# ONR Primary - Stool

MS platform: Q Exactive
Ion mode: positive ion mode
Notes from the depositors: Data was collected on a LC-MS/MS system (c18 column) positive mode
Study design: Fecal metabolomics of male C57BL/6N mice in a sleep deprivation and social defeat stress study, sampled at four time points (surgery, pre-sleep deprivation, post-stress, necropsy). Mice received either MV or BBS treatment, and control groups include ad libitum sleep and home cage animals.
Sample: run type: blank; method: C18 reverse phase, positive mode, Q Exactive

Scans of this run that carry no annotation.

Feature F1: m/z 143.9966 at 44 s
Peak	m/z	height
1	84.9597	10000
2	122.0191	5552
3	120.0235	3489
4	102.9701	1722
5	97.0075	1357
6	120.9810	725
7	78.9972	333
8	121.9661	316

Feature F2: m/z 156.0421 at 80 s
Peak	m/z	height
1	156.0421	10000
2	113.9636	6182
3	72.9373	4419
4	131.9740	2496
5	115.9639	2126
6	90.9477	1798
7	74.0966	1698
8	130.0629	1294
9	114.9661	899
10	56.9651	430
11	74.9378	376
12	133.9744	373
13	132.9742	356
14	132.9591	346
15	73.9378	335
16	102.9474	266
17	112.0519	245
18	91.9482	238
19	92.9482	188
20	73.8925	176

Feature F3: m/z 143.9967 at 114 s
Peak	m/z	height
1	84.9597	10000
2	122.0191	8774
3	120.0235	5615
4	97.0075	2098
5	102.9701	1532
6	121.9662	1014
7	79.0180	747
8	120.9810	555
9	78.9972	523
10	102.0129	392
11	60.9581	356
12	88.0232	328

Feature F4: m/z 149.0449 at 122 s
Peak	m/z	height
1	149.0450	10000
2	121.0278	5630
3	107.9503	5285
4	90.9033	4493
5	122.0190	4489
6	125.9610	4356
7	93.0699	3648
8	121.0646	3431
9	130.9661	3019
10	89.9399	2893
11	131.0325	2748
12	105.0699	2417
13	91.0577	2396
14	76.0379	2291

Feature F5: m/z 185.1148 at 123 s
Peak	m/z	height
1	84.9597	10000
2	185.1150	7925
3	162.0072	2166
4	163.1144	1809
5	102.9701	1136
6	143.9967	1097
7	79.0210	836
8	93.0370	808
9	125.9867	710
10	160.8289	510

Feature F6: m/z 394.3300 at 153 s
Peak	m/z	height
1	394.3289	10000
2	297.0190	5249
3	214.9399	4492
4	240.9562	3777
5	196.9301	1057
6	162.9945	715
7	115.0600	595
8	139.8858	584

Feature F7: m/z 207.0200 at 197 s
Peak	m/z	height
1	115.9640	10000
2	133.9745	2854
3	184.0013	1260
4	165.9910	594
5	156.9907	350
6	113.9633	290
7	165.1135	229
8	116.9717	213

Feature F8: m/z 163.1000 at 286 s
Peak	m/z	height
1	163.0975	10000
2	122.0709	2148
3	136.0873	721
4	113.9635	560
5	105.0334	527
6	131.9738	438
7	140.0820	420

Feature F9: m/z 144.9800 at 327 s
Peak	m/z	height
1	121.9661	10000
2	62.9294	2117
3	103.9555	1063
4	144.9819	415

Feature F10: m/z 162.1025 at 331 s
Peak	m/z	height
1	162.1022	10000
2	122.0714	690

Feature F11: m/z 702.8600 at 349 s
Peak	m/z	height
1	226.9516	10000
2	158.9642	5596
3	90.9766	5298
4	362.9272	1141
5	294.9388	426

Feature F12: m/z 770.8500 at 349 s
Peak	m/z	height
1	226.9516	10000
2	158.9641	5830
3	90.9767	4856
4	362.9249	1753
5	430.9157	455

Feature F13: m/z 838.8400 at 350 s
Peak	m/z	height
1	226.9515	10000
2	158.9641	5605
3	90.9766	4438
4	362.9263	1881
5	430.9141	966
6	294.9389	252

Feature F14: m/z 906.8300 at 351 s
Peak	m/z	height
1	226.9516	10000
2	158.9642	5117
3	90.9766	4121
4	362.9258	1289
5	430.9141	593
6	112.9505	291
7	877.7458	287
8	84.1103	283
9	748.1266	281
10	668.4552	275
11	459.9661	273
12	215.2646	270
13	92.0483	268
14	91.9131	267
15	112.8946	245

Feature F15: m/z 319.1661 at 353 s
Peak	m/z	height
1	319.1658	10000
2	90.9765	2495
3	182.8941	1047
4	64.9778	833
5	292.8013	549

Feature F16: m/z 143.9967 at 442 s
Peak	m/z	height
1	84.9597	10000
2	122.0191	6011
3	120.0235	3074
4	102.9701	1880
5	97.0075	1392
6	120.9807	433
7	78.9972	406
8	121.9663	388
9	56.9652	315
10	102.9481	275

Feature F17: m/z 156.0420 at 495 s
Peak	m/z	height
1	156.0420	10000
2	113.9636	7480
3	72.9373	5864
4	131.9740	3899
5	90.9476	2406
6	115.9643	1754
7	74.0966	1554
8	130.0625	1448
9	114.9655	993
10	132.9763	880
11	73.9378	830
12	133.9741	821
13	56.9652	409
14	108.9582	403
15	132.9586	358
16	74.9377	309
17	65.0443	166

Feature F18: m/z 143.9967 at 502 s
Peak	m/z	height
1	84.9597	10000
2	122.0191	4570
3	120.0235	2830
4	102.9702	1708
5	97.0076	1226
6	78.9972	468
7	120.9813	455

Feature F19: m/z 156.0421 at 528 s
Peak	m/z	height
1	156.0421	10000
2	113.9636	8877
3	72.9374	7197
4	131.9741	4114
5	90.9477	3359
6	115.9640	2522
7	74.0968	1715
8	114.9656	1265
9	130.0629	1169
10	73.9379	1146
11	56.9653	1069
12	74.9379	457
13	132.9755	440
14	133.9746	390
15	108.9583	320
16	88.9528	267

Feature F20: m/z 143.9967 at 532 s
Peak	m/z	height
1	84.9597	10000
2	122.0191	5181
3	120.0234	2971
4	102.9701	1907
5	97.0075	1323
6	120.9809	594
7	102.0128	302
8	78.9970	291

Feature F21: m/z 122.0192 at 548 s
Peak	m/z	height
1	122.0191	10000
2	97.0076	2358
3	84.9598	1818
4	99.0030	557
5	78.9974	509
6	100.0243	388
7	102.9701	345
8	60.9869	281
9	116.9661	280
10	79.0180	168
11	120.0236	130
12	104.0083	124
13	71.9522	85
14	56.9652	76
15	95.0489	69
16	56.0703	65

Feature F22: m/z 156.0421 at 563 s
Peak	m/z	height
1	156.0419	10000
2	113.9636	5879
3	72.9373	4717
4	131.9740	2637
5	90.9476	1848
6	115.9639	1641
7	74.0966	1534
8	114.9664	1337
9	130.0628	1263
10	56.9652	1006
11	132.9753	383
12	74.9377	351
13	133.9745	350
14	73.9376	229
15	97.9912	195
16	77.9088	167

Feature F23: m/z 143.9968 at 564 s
Peak	m/z	height
1	84.9597	10000
2	122.0191	4768
3	120.0235	3445
4	102.9703	2074
5	97.0076	1030
6	120.9810	466
7	78.9972	329
8	102.0130	271
9	60.9869	253
10	56.9652	247
11	121.9659	208

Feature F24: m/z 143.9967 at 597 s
Peak	m/z	height
1	122.0191	10000
2	84.9597	8218
3	120.0235	6172
4	97.0075	2373
5	102.9702	1608
6	79.0180	1220
7	121.9662	983
8	78.9969	641
9	60.9581	511
10	88.0232	479
11	102.0130	431
12	60.9869	323
13	120.9805	295

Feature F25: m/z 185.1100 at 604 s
Peak	m/z	height
1	84.9597	10000
2	102.9702	1448
3	143.9969	1355
4	120.9645	628
5	162.0076	531
6	79.0211	518
7	95.0161	502
8	178.9193	413
9	60.9581	376

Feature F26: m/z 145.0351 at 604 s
Peak	m/z	height
1	122.0191	10000
2	121.9660	1256
3	84.9597	1133
4	97.0075	787
5	145.0350	281
6	62.9293	269
7	104.0084	220

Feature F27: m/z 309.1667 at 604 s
Peak	m/z	height
1	309.1654	10000
2	245.0693	3650
3	263.0793	1166
4	302.7382	703
5	227.0580	688
6	66.9517	605

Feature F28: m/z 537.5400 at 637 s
Peak	m/z	height
1	282.2780	10000
2	281.2956	2659
3	299.3052	2014
4	291.9183	451
5	375.8731	423
6	381.3084	392

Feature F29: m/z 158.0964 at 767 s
Peak	m/z	height
1	158.0964	10000
2	90.9765	1119
3	117.9591	487
4	114.8414	236
5	59.0015	195

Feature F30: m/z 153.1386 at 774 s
Peak	m/z	height
1	153.1386	10000
2	89.0020	1146
3	98.0074	686
4	100.0136	623
5	136.0863	499
6	83.9346	273
7	51.9396	233
